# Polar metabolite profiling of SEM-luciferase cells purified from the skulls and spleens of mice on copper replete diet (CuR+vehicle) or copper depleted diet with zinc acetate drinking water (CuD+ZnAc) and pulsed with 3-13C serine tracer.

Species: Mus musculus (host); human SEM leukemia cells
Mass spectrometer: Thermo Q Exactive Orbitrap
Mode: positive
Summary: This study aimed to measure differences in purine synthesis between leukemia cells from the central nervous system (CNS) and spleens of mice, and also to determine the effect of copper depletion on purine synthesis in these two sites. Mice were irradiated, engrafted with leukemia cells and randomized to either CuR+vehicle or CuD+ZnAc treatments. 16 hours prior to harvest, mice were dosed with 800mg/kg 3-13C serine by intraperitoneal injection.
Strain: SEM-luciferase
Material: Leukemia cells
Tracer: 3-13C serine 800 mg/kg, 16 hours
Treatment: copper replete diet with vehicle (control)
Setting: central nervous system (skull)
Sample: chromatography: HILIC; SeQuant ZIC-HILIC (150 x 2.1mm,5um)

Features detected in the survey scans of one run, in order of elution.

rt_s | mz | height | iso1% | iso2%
607 | 180.065 | 1.4e5 | - | -
607 | 380.318 | 1.1e5 | - | -
608 | 610.034 | 3.0e5 | - | -
608 | 316.069 | 2.4e5 | - | -
608 | 245.051 | 2.1e5 | - | -
608 | 174.039 | 2.1e5 | - | -
608 | 389.112 | 1.8e5 | - | -
608 | 386.073 | 1.6e5 | - | -
608 | 382.045 | 1.6e5 | - | -
608 | 320.007 | 1.6e5 | - | -
608 | 242.061 | 1.3e5 | - | -
608 | 361.998 | 1.2e5 | - | -
608 | 324.203 | 1.1e5 | - | -
608 | 115.050 | 1.1e5 | - | -
609 | 262.131 | 2.3e5 | - | -
609 | 227.052 | 2.1e5 | - | -
609 | 242.170 | 1.0e5 | - | -
610 | 893.099 | 3.2e5 | - | -
610 | 209.152 | 1.7e5 | - | -
610 | 228.228 | 1.7e5 | - | -
610 | 370.115 | 1.4e5 | - | -
610 | 328.991 | 1.3e5 | - | -
610 | 758.537 | 1.1e5 | - | -
610 | 162.008 | 1.1e5 | - | -
611 | 868.109 | 2.4e5 | - | -
611 | 256.169 | 1.4e5 | - | -
611 | 200.183 | 1.1e5 | - | -
612 | 171.004 | 1.8e5 | - | -
612 | 189.178 | 1.3e5 | - | -
612 | 237.011 | 1.2e5 | - | -
612 | 267.076 | 1.1e5 | - | -
613 | 342.087 | 1.0e6 | 17 | -
613 | 388.011 | 4.0e5 | - | -
613 | 393.083 | 3.2e5 | - | -
613 | 631.115 | 3.0e5 | 35 | -
613 | 310.980 | 1.8e5 | - | -
613 | 282.123 | 1.4e5 | - | -
613 | 240.239 | 1.2e5 | - | -
615 | 185.091 | 1.0e5 | - | -
616 | 219.002 | 2.6e5 | - | -
616 | 293.105 | 1.9e5 | - | -
616 | 184.027 | 1.4e5 | - | -
617 | 954.038 | 7.6e5 | 46 | 17
617 | 205.080 | 3.7e5 | - | -
617 | 790.009 | 3.6e5 | - | -
617 | 150.127 | 1.3e5 | - | -
618 | 449.993 | 3.7e5 | - | -
618 | 214.226 | 3.1e5 | - | -
618 | 451.140 | 1.4e5 | - | -
618 | 123.080 | 1.2e5 | - | -
618 | 86.096 | 1.1e5 | - | -
619 | 349.057 | 7.7e5 | - | -
619 | 184.081 | 4.1e5 | - | -
619 | 138.068 | 3.3e5 | - | -
619 | 595.247 | 2.2e5 | - | -
619 | 136.039 | 2.1e5 | - | -
619 | 87.091 | 1.4e5 | - | -
619 | 156.080 | 1.4e5 | - | -
619 | 164.066 | 1.3e5 | - | -
619 | 154.086 | 1.3e5 | - | -
619 | 489.331 | 1.3e5 | - | -
620 | 721.473 | 1.1e6 | 52 | 14
620 | 524.996 | 1.0e6 | - | -
620 | 670.971 | 6.6e5 | - | -
620 | 627.914 | 6.0e5 | 34 | -
620 | 303.036 | 6.0e5 | - | -
620 | 588.975 | 5.6e5 | 45 | -
620 | 569.022 | 4.4e5 | - | -
620 | 563.887 | 3.2e5 | - | -
620 | 278.077 | 2.8e5 | - | -
620 | 126.999 | 2.2e5 | - | -
620 | 508.278 | 2.2e5 | - | -
620 | 180.044 | 2.1e5 | - | -
620 | 762.560 | 1.8e5 | - | -
620 | 72.113 | 1.8e5 | - | -
620 | 621.406 | 1.7e5 | - | -
620 | 72.112 | 1.6e5 | - | -
620 | 413.371 | 1.6e5 | - | -
620 | 658.868 | 1.5e5 | - | -
620 | 255.200 | 1.5e5 | - | -
620 | 433.306 | 1.3e5 | - | -
620 | 420.296 | 1.1e5 | - | -
620 | 228.118 | 1.1e5 | - | -
621 | 273.029 | 6.2e5 | - | -
621 | 560.890 | 5.3e5 | 23 | -
621 | 935.005 | 4.7e5 | - | -
621 | 737.960 | 3.3e5 | 44 | -
621 | 567.935 | 3.0e5 | - | -
621 | 553.025 | 2.3e5 | - | -
621 | 141.065 | 1.6e5 | - | -
621 | 360.123 | 1.6e5 | - | -
621 | 184.096 | 1.6e5 | - | -
621 | 565.885 | 1.6e5 | - | -
621 | 333.031 | 1.5e5 | - | -
621 | 328.096 | 1.5e5 | - | -
621 | 196.096 | 1.4e5 | - | -
621 | 554.045 | 1.4e5 | - | -
621 | 812.582 | 1.3e5 | - | -
621 | 203.061 | 1.2e5 | - | -
621 | 546.965 | 1.1e5 | - | -
